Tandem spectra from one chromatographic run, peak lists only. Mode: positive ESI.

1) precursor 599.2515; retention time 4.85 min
above 50% of base peak: 391.0710, 392.0783, 459.2068, 599.2513 | 20-50%: 262.1013, 307.0135, 335.0084, 402.1497, 429.1958 | 5-20%: 230.0752, 242.0752, 384.1386, 460.2098, 569.2433

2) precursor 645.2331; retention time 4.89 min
above 50% of base peak: 392.0660, 448.1286 | 5-20%: 336.0037, 345.0162, 393.0688, 449.1318 | below 5%: 374.0556

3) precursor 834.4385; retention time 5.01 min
above 50% of base peak: 438.2243 | 20-50%: 401.1929, 419.1776 | 5-20%: 394.1983, 419.2423, 439.2276 | below 5%: 402.1966, 420.1772

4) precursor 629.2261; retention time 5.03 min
above 50% of base peak: 432.1224 | 20-50%: 414.1119 | 5-20%: 228.0598, 242.0751, 272.0493, 274.0649, 288.0807, 290.0958, 292.0754, 308.1064, 404.1280, 433.1248, 473.1449, 629.2247

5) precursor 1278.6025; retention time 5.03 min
above 50% of base peak: 392.0658, 448.1287 | 20-50%: 622.2319, 666.2586 | 5-20%: 336.0036, 393.0686, 425.1275, 449.1324, 469.1538, 561.2110, 576.2272, 604.2221, 623.2363, 667.2614

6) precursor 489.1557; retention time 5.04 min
above 50% of base peak: 392.0656, 448.1281 | 20-50%: 336.0034 | 5-20%: 345.0160, 374.0553, 393.0684, 449.1311 | below 5%: 278.9819, 334.9952, 350.0551, 391.0572

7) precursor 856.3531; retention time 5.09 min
above 50% of base peak: 392.0664, 448.1286, 627.2114 | 20-50%: 393.0695, 430.1068, 449.1311, 569.1934, 614.2274, 615.2302 | 5-20%: 336.0038, 399.1776, 417.1888, 431.2030, 439.2283

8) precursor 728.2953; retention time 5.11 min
above 50% of base peak: 290.0961, 308.1066, 392.0660, 448.1285, 487.2011, 531.1910 | 20-50%: 242.0750, 244.0907 | 5-20%: 288.0798, 309.1097, 331.1225, 336.0036, 449.1318, 532.1939

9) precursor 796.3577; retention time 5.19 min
above 50% of base peak: 392.0661, 448.1283 | 5-20%: 336.0037, 345.0160, 391.0704, 393.0690, 419.1730, 449.1314, 581.2399 | below 5%: 307.0133, 335.0037, 374.0557, 401.1925, 580.2293

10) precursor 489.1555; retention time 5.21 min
above 50% of base peak: 392.0657, 448.1283 | 20-50%: 336.0034 | 5-20%: 345.0161, 374.0554, 393.0685, 449.1314 | below 5%: 278.9821, 334.9953, 350.0551

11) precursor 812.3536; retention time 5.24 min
above 50% of base peak: 392.0659, 448.1284 | 5-20%: 336.0035, 393.0687, 401.1921, 449.1315 | below 5%: 345.0163, 374.0561, 404.1169, 433.2189, 615.2492

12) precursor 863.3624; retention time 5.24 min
above 50% of base peak: 469.1541, 666.2589 | 20-50%: 392.0659, 425.1277, 448.1322, 604.2225, 667.2616 | 5-20%: 394.0431, 395.0500, 406.0810, 426.1349, 438.2246, 470.1580, 622.2320

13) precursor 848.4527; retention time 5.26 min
above 50% of base peak: 438.2244 | 5-20%: 394.1982, 439.2276 | below 5%: 433.2192

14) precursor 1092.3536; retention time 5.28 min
above 50% of base peak: 392.0655, 448.1280 | 5-20%: 336.0032, 345.0159, 393.0683, 449.1310 | below 5%: 374.0552

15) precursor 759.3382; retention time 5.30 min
above 50% of base peak: 417.1579, 759.3389 | 20-50%: 277.1108, 399.1469 | 5-20%: 259.1002, 295.1214, 300.1269, 353.1424, 381.1365, 418.1613, 435.1688, 440.1739 | below 5%: 371.1525, 400.1508

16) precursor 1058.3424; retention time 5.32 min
above 50% of base peak: 392.0660, 448.1283 | 20-50%: 698.1323 | 5-20%: 275.0727, 336.0035, 390.0645, 393.0686, 449.1313, 526.0967, 610.2078, 612.2233, 666.1432, 861.2316, 1058.3381

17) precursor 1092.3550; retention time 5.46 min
above 50% of base peak: 392.0656, 448.1280 | 5-20%: 336.0033, 345.0159, 374.0552, 393.0683, 449.1310 | below 5%: 350.0549

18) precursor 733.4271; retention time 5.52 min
above 50% of base peak: 385.1979 | 20-50%: 245.1510, 371.2187 | 5-20%: 163.0364, 218.0809, 386.2014 | below 5%: 231.1719, 372.2222

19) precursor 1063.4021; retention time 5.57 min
above 50% of base peak: 419.1746 | 5-20%: 392.0657, 420.1777, 448.1279 | below 5%: 336.0033, 363.1121

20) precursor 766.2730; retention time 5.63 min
above 50% of base peak: 392.0660, 448.1285 | 5-20%: 336.0036, 345.0161, 393.0689, 419.1750, 449.1315, 525.1801, 569.1696 | below 5%: 316.2841, 362.1172, 374.0557, 420.1769

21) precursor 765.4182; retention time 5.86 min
above 50% of base peak: 286.0608, 311.0683, 312.0761, 392.0659, 448.1284, 568.3160 | 20-50%: 212.9716, 230.9822, 507.2632 | 5-20%: 287.0428, 310.0596, 318.2997, 341.0790, 508.2702

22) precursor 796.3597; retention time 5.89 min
above 50% of base peak: 391.0707, 392.0670, 448.1285, 599.2534 | 20-50%: 280.2632, 307.0133, 335.0082, 378.1357, 516.1676 | 5-20%: 318.2997, 336.0044, 432.0972, 449.1318, 581.2426

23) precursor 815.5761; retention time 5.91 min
above 50% of base peak: 60.0446, 318.2997 | 20-50%: 300.2893 | 5-20%: 282.2787, 319.3031, 340.2265, 498.2846 | below 5%: 156.1018, 260.1643, 499.2872

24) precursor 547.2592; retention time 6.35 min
above 50% of base peak: 332.1431 | 20-50%: 278.0966, 333.1486 | 5-20%: 55.9347, 60.0446, 270.0412, 288.0523, 290.1963, 328.1117, 330.1271, 351.1606, 373.1695, 475.2000, 529.2486

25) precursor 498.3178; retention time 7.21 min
above 50% of base peak: 220.0942 | 5-20%: 301.2134, 371.2187 | below 5%: 81.0699, 95.0855, 221.0977, 340.2266

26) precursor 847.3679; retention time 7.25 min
above 50% of base peak: 392.0659, 448.1285 | 20-50%: 476.1234 | 5-20%: 201.1637, 336.0037, 393.0688, 432.0969, 449.1325, 606.2380, 650.2629 | below 5%: 175.1482, 345.0171, 374.0556, 477.1265

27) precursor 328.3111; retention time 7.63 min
above 50% of base peak: 62.0602 | 5-20%: 63.0635, 310.2808 | below 5%: 69.0699, 83.0854, 95.0854, 309.2982, 328.3112

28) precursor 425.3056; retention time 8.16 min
above 50% of base peak: 69.0699, 425.3005 | 20-50%: 57.0701, 81.0698, 83.0854, 95.0854, 107.0854, 189.0909, 407.2931 | 5-20%: 109.1011, 121.1011, 146.0091, 161.1323, 283.1691

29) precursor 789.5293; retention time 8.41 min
above 50% of base peak: 184.0732 | 20-50%: 789.5306 | 5-20%: 86.0963, 185.0768, 186.0776 | below 5%: 124.9997

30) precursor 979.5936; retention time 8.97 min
above 50% of base peak: 979.5938 | 20-50%: 537.3030, 699.3540 | 5-20%: 700.3572, 817.5413 | below 5%: 184.0732, 203.0526, 259.0786, 306.2786, 347.0943, 365.1048, 421.1309, 538.3065

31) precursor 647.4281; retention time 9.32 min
above 50% of base peak: 507.3802, 647.4225 | 5-20%: 81.0720, 95.0879, 109.1037, 508.3835 | below 5%: 107.0881, 121.1038, 133.1040, 147.1197, 262.2528, 277.2155, 337.2727, 629.4820

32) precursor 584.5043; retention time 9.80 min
above 50% of base peak: 62.0603, 109.1011, 140.0706, 304.2632, 306.2788, 329.2108, 584.5073 | 20-50%: 81.0699, 95.0855, 119.0855, 133.1012, 147.1167, 189.1638, 221.1172

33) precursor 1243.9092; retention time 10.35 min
above 50% of base peak: 633.4471, 634.4504 | 20-50%: 493.4007 | 5-20%: 494.4040 | below 5%: 163.0363, 635.4536

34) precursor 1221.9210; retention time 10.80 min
above 50% of base peak: 609.4471, 635.4631 | 20-50%: 495.4166, 636.4664 | 5-20%: 469.4007, 610.4506 | below 5%: 163.0364, 496.4198

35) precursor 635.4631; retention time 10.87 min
above 50% of base peak: 635.4632 | 20-50%: 495.4166 | 5-20%: 163.0364, 496.4199

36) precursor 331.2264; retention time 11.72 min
above 50% of base peak: 95.0491, 109.1012, 123.0440, 141.0546, 295.2054, 313.2159, 331.2303 | 20-50%: 81.0698, 95.0855, 107.0856, 121.1012, 135.1168, 189.1636, 191.1793

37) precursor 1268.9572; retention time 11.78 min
above 50% of base peak: 309.2782 | 5-20%: 310.2816, 1268.9567 | below 5%: 353.3044

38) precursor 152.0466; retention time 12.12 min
above 50% of base peak: 78.9989, 111.0200, 115.9638 | 20-50%: 69.9935, 88.0043, 91.0085, 112.0176, 117.9592 | 5-20%: 70.9912, 79.9966, 89.0021, 98.9610, 138.9798, 139.9878

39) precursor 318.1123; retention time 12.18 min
above 50% of base peak: 272.0804 | 20-50%: 290.0909, 295.0961 | 5-20%: 254.0694, 273.0837, 277.0860, 318.1124 | below 5%: 60.0446, 229.0745, 236.0577, 296.0995, 313.1072

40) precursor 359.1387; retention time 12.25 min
above 50% of base peak: 272.0804 | 20-50%: 290.0910, 295.0961 | 5-20%: 254.0696, 273.0840, 277.0854, 318.1119 | below 5%: 236.0582, 296.0994, 313.1064

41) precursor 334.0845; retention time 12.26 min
above 50% of base peak: 270.0421, 288.0526, 293.0579 | 20-50%: 311.0685, 334.0845 | 5-20%: 158.9738, 252.0306, 271.0450, 289.0556, 294.0609 | below 5%: 176.9843

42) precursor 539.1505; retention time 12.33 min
above 50% of base peak: 475.1073 | 20-50%: 419.1174, 457.0961, 498.1237 | 5-20%: 113.0597, 226.8938, 307.1363, 309.1510, 327.1609, 329.1772, 347.1874, 417.1017, 476.1099, 493.1182

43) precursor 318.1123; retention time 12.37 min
above 50% of base peak: 272.0805 | 20-50%: 272.8546, 290.0910, 295.0962 | 5-20%: 244.8597, 253.8805, 254.0696, 254.8439, 273.0836, 276.8967, 277.0478, 277.0856, 277.8593, 295.8689

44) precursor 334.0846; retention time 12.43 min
above 50% of base peak: 270.0421, 288.0527, 293.0580 | 20-50%: 311.0685 | 5-20%: 158.9738, 252.0308, 271.0450, 289.0556, 294.0609, 334.0846 | below 5%: 176.9843

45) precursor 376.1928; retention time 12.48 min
above 50% of base peak: 335.1660 | 20-50%: 333.1504 | 5-20%: 55.9347, 90.9477, 255.0672, 331.1340, 334.1565, 336.1708, 376.1920 | below 5%: 72.9371, 151.9770, 237.0580, 288.8385, 332.1417

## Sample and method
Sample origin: Alternaria
Mass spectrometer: Q Exactive
Extract: ethyl acetate
Material: fungal culture extract
Method: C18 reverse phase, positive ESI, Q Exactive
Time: 3 weeks
Data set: Chemical and Genetic Fungal Diversity
